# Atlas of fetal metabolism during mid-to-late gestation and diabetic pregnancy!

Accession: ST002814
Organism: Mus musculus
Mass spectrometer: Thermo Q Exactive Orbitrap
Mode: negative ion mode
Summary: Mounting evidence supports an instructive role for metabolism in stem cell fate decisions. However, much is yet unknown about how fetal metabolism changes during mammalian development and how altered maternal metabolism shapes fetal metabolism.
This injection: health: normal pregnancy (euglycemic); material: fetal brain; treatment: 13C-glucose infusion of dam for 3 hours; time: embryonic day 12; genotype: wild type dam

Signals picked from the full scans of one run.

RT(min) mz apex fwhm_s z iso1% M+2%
0.50 182.9302 4.4e4 65 - - -
0.67 182.9442 2.1e4 20 - - -
0.72 166.0646 1.3e4 34 - - -
0.84 343.0626 1.5e4 61 - - -
0.84 94.9915 1.3e4 47 - - -
0.89 182.9909 1.1e5 65 - - -
0.89 184.9867 3.7e4 37 - - -
0.89 166.0758 3.2e4 37 - - -
0.89 166.0600 2.0e4 20 - - -
0.89 154.9458 1.7e4 72 - - -
0.89 166.0644 1.2e4 13 - - -
0.95 182.9561 9.3e4 37 - - -
1.00 165.9976 3.0e4 14 - - -
1.12 183.0277 1.2e5 47 - - -
1.12 166.0604 2.3e4 17 - - -
1.17 79.9555 3.4e4 71 - - -
1.17 184.9340 3.2e4 44 - - -
1.29 167.0525 2.1e4 21 - - -
1.40 732.4806 2.3e5 24 - - -
1.40 782.4961 2.0e5 24 - - -
1.40 774.5396 1.9e5 32 - - -
1.40 784.5112 1.7e5 24 - - -
1.40 882.5236 1.6e5 12 - - -
1.40 862.5562 1.3e5 12 - - -
1.40 465.3030 1.3e5 20 - - -
1.40 911.5618 1.2e5 12 - - -
1.45 894.5831 1.5e5 32 - - -
1.45 716.5202 1.2e5 11 - - -
1.45 715.5093 1.1e5 35 - - -
1.45 564.3429 1.1e5 17 - - -
1.45 470.2560 1.1e5 17 - - -
1.45 121.3210 9.0e4 11 - - -
1.49 681.2946 2.1e5 17 - - -
1.49 483.2737 1.8e5 23 - - -
1.49 88.0607 1.7e5 14 - - -
1.49 309.1737 1.7e5 14 - - -
1.49 303.1989 1.5e5 23 - - -
1.49 714.5063 1.5e5 37 - - -
1.49 776.5561 1.2e5 35 - - -
1.49 223.0274 1.2e5 32 - - -
1.49 353.1991 1.2e5 14 - - -
1.49 337.3108 1.1e5 14 - - -
1.49 367.3575 1.0e5 14 - - -
1.49 250.1443 9.8e4 20 - - -
1.49 77.5893 9.5e4 17 - - -
1.49 473.2818 9.0e4 11 - - -
1.49 77.4767 7.8e4 23 - - -
1.54 239.2007 2.3e5 17 - - -
1.54 305.2475 2.2e5 20 - - -
1.54 70.8159 2.1e5 26 - - -
1.54 336.3264 1.8e5 26 - - -
1.54 267.0917 1.7e5 14 - - -
1.54 372.2744 1.6e5 26 - - -
1.54 742.5372 1.6e5 23 - - -
1.54 275.1676 1.3e5 20 - - -
1.54 90.9519 1.0e5 29 - - -
1.54 335.1857 9.4e4 26 - - -
1.54 321.2100 8.0e4 14 - - -
1.54 763.5581 8.0e4 35 - - -
1.54 183.0100 7.9e4 23 - - -
1.54 88.1727 7.4e4 35 - - -
1.58 311.2220 2.2e5 17 - - -
1.58 508.4716 1.9e5 12 - - -
1.58 284.1405 1.9e5 26 - - -
1.58 256.1287 1.8e5 17 - - -
1.58 536.5032 1.7e5 12 - - -
1.58 225.1852 1.6e5 14 - - -
1.58 267.2323 1.6e5 23 - - -
1.58 613.5392 1.5e5 14 - - -
1.58 322.2379 1.5e5 23 - - -
1.58 295.2266 1.5e5 23 - - -
1.58 241.1802 1.4e5 18 - - -
1.58 233.1539 1.4e5 34 - - -
1.58 255.2592 1.4e5 23 - - -
1.58 313.2374 1.4e5 23 - - -
1.58 168.9880 1.3e5 12 - - -
1.58 91.1758 1.2e5 32 - - -
1.58 421.2253 1.1e5 14 - - -
1.58 463.1638 1.1e5 15 - - -
1.58 814.5228 1.1e5 34 - - -
1.58 337.2045 1.1e5 26 - - -
1.58 403.3056 1.1e5 17 - - -
1.58 184.9553 8.4e4 23 - - -
1.58 897.6024 7.7e4 41 - - -
1.63 281.1453 2.4e5 29 - - -
1.63 524.2977 1.9e5 29 - - -
1.63 308.2227 1.7e5 20 - - -
1.63 241.0712 1.7e5 15 - - -
1.63 528.3081 1.6e5 15 - - -
1.63 240.0583 1.6e5 17 - - -
1.63 270.2072 1.5e5 18 - - -
1.63 796.5531 1.4e5 37 - - -
1.63 91.2423 1.2e5 23 - - -
1.63 309.2788 1.1e5 32 - - -
1.63 249.1486 1.0e5 20 - - -
1.63 239.1280 9.9e4 23 - - -
1.63 244.1365 8.1e4 12 - - -
1.68 524.2766 2.1e5 23 - - -
1.68 145.0492 2.1e5 18 - - -
1.68 604.3238 2.0e5 20 - - -
1.68 169.1220 2.0e5 15 - - -
1.68 283.3099 1.9e5 20 - - -
1.68 528.2710 1.6e5 20 - - -
1.68 320.0408 1.6e5 12 - - -
1.68 429.1542 1.5e5 18 - - -
1.68 283.3274 1.5e5 29 - - -
1.68 462.2982 1.5e5 20 - - -
1.68 412.1755 1.4e5 18 - - -
1.68 599.3184 1.4e5 18 - - -
1.68 213.1486 1.2e5 18 - - -
1.68 70.3168 1.0e5 26 - - -
1.68 522.2821 8.8e4 23 - - -
1.73 199.1329 1.8e5 20 - - -
1.73 143.0882 1.5e5 12 - - -
1.73 196.1331 1.2e5 14 - - -
1.73 166.0391 1.0e5 26 - - -
1.73 323.2329 9.3e4 18 - - -
1.73 227.1279 8.9e4 20 - - -
1.73 184.1330 7.6e4 15 - - -
1.78 580.3235 2.2e5 20 - - -
1.78 326.2329 1.7e5 18 - - -
1.78 201.1233 1.6e5 23 - - -
1.78 554.3076 1.5e5 20 - - -
1.78 343.1901 1.2e5 14 - - -
1.78 464.3132 1.2e5 20 - - -
1.78 482.2528 1.1e5 32 - - -
1.78 896.5985 1.0e5 18 - - -
1.78 768.5266 1.0e5 35 - - -
1.78 787.5309 8.4e4 11 - - -
1.83 341.2795 2.0e5 32 - - -
1.83 185.1170 1.8e5 17 - - -
1.83 99.0437 1.1e5 18 - - -
1.83 528.2916 1.1e5 14 - - -
1.83 409.2347 1.1e5 17 - - -
1.83 155.0699 1.1e5 18 - - -
1.83 433.1493 1.1e5 14 - - -
1.83 213.1122 9.4e4 18 - - -
1.83 201.1485 8.9e4 15 - - -
1.83 357.2385 8.9e4 18 - - -
1.83 151.0386 7.8e4 33 - - -
1.83 381.2021 7.4e4 65 - - -
1.88 415.1389 2.2e5 26 - - -
1.88 253.0710 1.5e5 18 - - -
1.88 187.1326 1.0e5 11 - - -
1.88 182.9544 9.1e4 18 - - -
1.88 238.1077 8.7e4 87 - - -
1.92 127.0750 2.0e5 12 - - -
1.92 173.1170 1.9e5 21 - - -
1.92 227.1758 1.8e5 15 - - -
1.92 194.9875 1.6e5 12 - - -
1.92 136.0389 1.5e5 12 - - -
1.92 183.1014 1.4e5 21 - - -
1.92 311.0765 1.0e5 15 - - -
1.92 156.1016 1.0e5 29 - - -
1.92 145.0855 9.2e4 9 - - -
1.97 113.0593 2.3e5 15 - - -
1.97 185.0806 1.9e5 12 - - -
1.97 152.0702 1.8e5 9 - - -
1.97 238.1268 1.8e5 48 - - -
1.97 241.1436 1.6e5 15 - - -
1.97 243.1590 1.5e5 21 - - -
1.97 278.1061 1.4e5 9 - - -
1.97 169.0856 1.4e5 30 - - -
1.97 306.0753 1.4e5 9 - - -
1.97 184.0968 1.3e5 27 - - -
1.97 201.1121 1.3e5 15 - - -
1.97 187.0963 1.2e5 21 - - -
1.97 140.0703 1.2e5 59 - - -
1.97 218.0483 1.2e5 9 - - -
1.97 143.0699 1.2e5 36 - - -
1.97 173.0806 1.1e5 9 - - -
2.02 113.0228 6.7e4 47 - - -
2.02 273.0910 6.2e4 25 - - -
2.08 188.0916 2.3e5 31 - - -
2.08 182.9875 9.8e4 47 - - -
2.08 185.1281 7.2e4 25 - - -
2.08 137.0229 6.5e4 12 - - -
2.08 171.0108 5.3e4 12 - - -
2.08 156.0652 5.1e4 38 - - -
2.08 139.0056 5.0e4 95 - - -
2.08 244.1181 4.0e4 25 - - -
2.08 187.0599 2.6e4 82 - - -
2.13 172.9900 1.9e5 16 - - -
2.13 182.9544 8.7e4 34 - - -
2.13 184.0601 8.6e4 51 - - -
2.13 116.9270 8.1e4 25 - - -
2.13 157.0491 5.7e4 406 - - -
2.13 194.9047 3.9e4 12 - - -
2.13 194.0481 3.7e4 25 - - -
2.13 97.0280 3.4e4 32 - - -
2.13 185.0442 2.4e4 22 - - -
2.18 158.0808 9.9e4 47 - - -
2.18 242.0063 9.0e4 19 - - -
2.18 214.9870 7.0e4 19 - - -
2.18 189.0293 3.7e4 25 - - -
2.18 665.3008 3.1e4 12 - - -
2.18 859.5271 2.2e4 22 - - -
2.23 182.9905 1.0e5 35 - - -
2.23 206.0213 5.8e4 19 - - -
2.23 149.0263 4.6e4 35 - - -
2.23 188.0338 4.5e4 41 - - -
2.23 103.0749 3.2e4 25 - - -
2.23 231.1341 2.9e4 48 - - -
2.23 739.5084 2.3e4 19 - - -
2.28 232.1180 5.8e4 48 - - -
2.28 93.0331 5.5e4 70 - - -
2.28 206.1386 3.0e4 28 - - -
2.28 153.0656 2.2e4 44 - - -
2.28 250.1440 2.2e4 150 - - -
2.34 121.0339 1.6e5 32 - - -
2.34 121.0214 1.4e5 32 - - -
2.34 77.0380 1.4e5 32 - - -
2.34 99.0437 9.3e4 44 - - -
2.34 255.1890 3.2e4 19 - - -
2.34 127.0499 2.3e4 45 - - -
2.34 361.0450 2.0e4 54 - - -
2.39 176.0374 2.3e5 41 - - -
2.39 121.0093 1.5e5 25 - - -
2.39 121.0457 1.4e5 32 - - -
2.39 296.0813 1.3e5 38 - - -
2.39 182.9350 1.1e5 22 - - -
2.39 182.9875 9.0e4 19 - - -
2.39 121.0478 6.2e4 35 - - -
2.39 131.0334 3.5e4 66 - - -
2.44 188.9851 1.6e5 16 - - -
2.44 121.0188 1.0e5 16 - - -
2.44 154.9971 6.5e4 19 - - -
2.44 242.9819 6.0e4 42 - - -
2.44 183.0650 2.6e4 22 - - -
2.44 173.0344 2.5e4 38 - - -
2.44 126.0546 2.4e4 63 - - -
2.50 114.9348 2.3e5 26 - - -
2.50 123.9006 1.9e5 26 - - -
2.50 132.8664 1.5e5 22 - - -
2.50 121.0366 1.1e5 25 - - -
2.50 116.9329 9.9e4 26 - - -
2.50 241.0820 9.5e4 32 - - -
2.50 237.0905 9.2e4 67 - - -
2.50 134.8636 8.0e4 22 - - -
2.50 125.8985 7.0e4 16 - - -
2.50 208.0639 6.7e4 45 - - -
2.50 194.8673 5.4e4 19 - - -
2.50 196.8658 5.0e4 16 - - -
2.50 203.8330 4.7e4 16 - - -
2.50 277.0590 4.6e4 23 - - -
2.50 136.8618 4.4e4 19 - - -
2.50 99.0073 4.2e4 54 - - -
2.50 205.8314 4.0e4 19 - - -
2.50 214.8316 3.9e4 19 - - -
2.50 212.8336 2.8e4 19 - - -
2.50 156.9950 1.8e4 16 - - -
2.55 132.9278 1.4e5 22 - - -
2.55 105.9345 1.4e5 29 - - -
2.55 184.9666 6.3e4 41 - - -
2.55 107.9327 5.5e4 32 - - -
2.55 304.0777 3.4e4 29 - - -
2.55 177.0403 2.0e4 73 - - -
2.60 121.0386 1.7e5 32 - - -
2.60 182.9738 3.4e4 299 - - -
2.60 184.9511 3.1e4 60 - - -
2.60 295.0813 1.7e4 32 - - -
2.66 180.0324 3.5e4 99 - - -
2.66 114.0183 1.9e4 67 - - -
2.66 266.0098 1.6e4 73 - - -
2.71 151.0498 1.0e5 29 - - -
2.71 192.0322 5.7e4 38 - - -
2.71 377.1410 3.2e4 150 - - -
2.71 204.9122 2.3e4 67 - - -
2.71 633.3155 2.0e4 19 - - -
2.71 174.9534 1.8e4 67 - - -
2.71 94.9913 1.8e4 51 - - -
2.71 152.5333 1.4e4 70 - - -
2.76 177.0215 1.0e5 32 1 16 -
2.76 250.0358 9.9e4 153 - - -
2.76 144.0651 6.3e4 45 - - -
2.76 145.0240 4.5e4 32 - - -
2.76 151.0056 4.2e4 38 - - -
2.76 146.0267 3.4e4 42 - - -
2.76 343.0623 3.2e4 54 - - -
2.76 166.9560 3.2e4 147 - - -
2.76 188.0011 3.0e4 13 - - -
2.76 137.0341 2.6e4 89 - - -
2.76 228.0503 2.5e4 25 - - -
2.76 235.9526 2.2e4 51 - - -
2.76 228.9308 1.9e4 60 - - -
2.76 161.0807 1.9e4 48 - - -
2.76 122.0232 1.8e4 92 - - -
2.76 156.9419 1.6e4 26 - - -
2.82 206.0455 1.1e5 138 - - -
2.82 138.0546 8.1e4 48 - - -
2.82 188.9382 4.5e4 67 - - -
2.82 136.0138 3.1e4 25 - - -
2.82 138.9401 1.9e4 83 - - -
2.82 421.1674 1.4e4 45 - - -
2.87 160.0964 4.4e4 60 - - -
2.87 113.0341 3.9e4 29 - - -
2.87 182.9302 3.8e4 22 - - -
2.87 153.9802 2.1e4 25 - - -
2.92 116.9581 5.9e4 274 - - -
2.92 230.1387 3.8e4 51 - - -
2.92 272.0180 2.7e4 67 - - -
2.92 138.9861 2.3e4 230 - - -
2.92 210.0432 2.1e4 19 - - -
2.92 218.9998 2.0e4 35 - - -
2.92 312.0103 1.9e4 99 - - -
2.92 248.1131 1.7e4 51 - - -
2.92 246.0564 1.7e4 109 - - -
2.92 215.1028 1.7e4 48 - - -
2.92 376.1213 1.7e4 32 - - -
2.92 168.0652 1.3e4 41 - - -
2.98 183.0281 1.4e5 119 - - -
2.98 133.9903 1.2e5 25 - - -
2.98 122.9660 7.2e4 131 - - -
2.98 217.0027 6.9e4 38 - - -
2.98 290.0622 5.5e4 28 - - -
2.98 223.0748 5.2e4 41 - - -
2.98 263.0432 4.0e4 25 - - -
2.98 292.1395 3.8e4 48 - - -
2.98 197.9621 3.8e4 25 - - -
2.98 217.1183 3.4e4 51 - - -
2.98 119.0700 2.8e4 25 - - -
2.98 140.9766 2.7e4 102 - - -
2.98 397.1715 2.6e4 22 - - -
2.98 100.0389 2.0e4 67 - - -
2.98 152.0451 1.6e4 25 - - -
2.98 224.0668 1.3e4 28 - - -
2.98 72.9683 1.3e4 48 - - -
3.03 227.0662 1.6e5 32 1 21 8
3.03 182.9371 1.1e5 32 - - -
3.03 136.9978 8.2e4 19 - - -
3.03 138.0182 7.5e4 54 - - -
3.03 184.9667 6.1e4 105 - - -
3.03 158.0445 6.0e4 41 - - -
3.03 218.1893 3.7e4 19 - - -
3.03 137.9391 3.7e4 258 - - -
3.03 252.0867 2.8e4 45 - - -
3.03 215.0462 2.4e4 118 - - -
3.03 281.0887 2.0e4 35 - - -
3.03 284.0879 1.7e4 22 - - -
3.03 201.0866 1.7e4 51 - - -
3.03 238.0865 1.5e4 22 - - -
3.03 199.9592 1.5e4 19 - - -
3.03 277.1185 1.4e4 35 - - -
3.03 151.0152 1.4e4 22 - - -
3.08 446.1766 1.0e5 29 1 30 14
3.08 243.1340 2.5e4 99 - - -
3.08 410.0408 1.7e4 83 - - -
3.08 103.0350 1.7e4 51 - - -
3.08 94.9822 1.3e4 57 - - -
3.08 310.1150 1.2e4 19 - - -
3.13 182.8965 1.4e5 32 - - -
3.13 163.0702 6.6e4 41 - - -
3.13 218.0161 6.0e4 32 - - -
3.13 186.1488 3.8e4 48 - - -
3.13 136.9899 3.7e4 32 - - -
3.13 103.0105 3.5e4 19 - - -
3.13 462.1902 2.9e4 95 - - -
3.13 290.0284 2.7e4 125 - - -
3.13 103.0272 2.7e4 38 - - -
3.13 103.0505 2.3e4 19 - - -
3.13 149.0455 2.1e4 35 - - -
3.13 154.0131 2.0e4 19 - - -
3.13 184.9684 2.0e4 54 - - -
3.13 114.9565 1.7e4 86 - - -
3.13 162.0760 1.6e4 25 - - -
3.13 355.0968 1.6e4 64 - - -
3.13 249.0486 1.5e4 25 - - -
3.19 281.0982 1.5e5 41 - - -
3.19 186.0394 6.2e4 35 - - -
3.19 254.0793 4.2e4 38 - - -
3.19 255.0879 4.1e4 45 - - -
3.19 320.8943 2.3e4 67 - - -
3.19 256.0584 1.9e4 44 - - -
3.19 256.0764 1.7e4 22 - - -
3.19 219.1000 1.5e4 38 - - -
3.19 171.0763 1.5e4 57 - - -
3.19 379.1711 1.4e4 16 - - -
3.19 221.1811 1.4e4 19 - - -
3.24 163.0169 1.8e5 29 - - -
3.24 179.0337 7.6e4 35 - - -
3.24 429.1897 5.6e4 48 - - -
3.24 218.1394 4.5e4 54 - - -
3.24 182.0448 3.6e4 32 - - -
3.24 146.0807 3.1e4 54 - - -
3.24 218.0938 3.0e4 48 - - -
3.24 162.0668 2.1e4 83 - - -
3.24 207.0649 1.9e4 32 - - -
3.24 139.0134 1.9e4 22 - - -
3.24 218.0882 1.6e4 22 - - -
3.24 222.0763 1.5e4 29 - - -
3.24 239.0915 1.2e4 41 - - -
3.29 132.0110 1.3e5 38 - - -
3.29 400.0531 9.5e4 35 1 15 -
3.29 322.0760 9.4e4 44 - - -
3.29 188.0552 3.8e4 99 - - -
3.29 208.0274 3.3e4 25 - - -
3.29 136.0059 3.3e4 29 - - -
3.29 184.9517 3.1e4 83 - - -
3.29 456.2338 2.9e4 41 - - -
3.29 110.9872 2.2e4 25 - - -
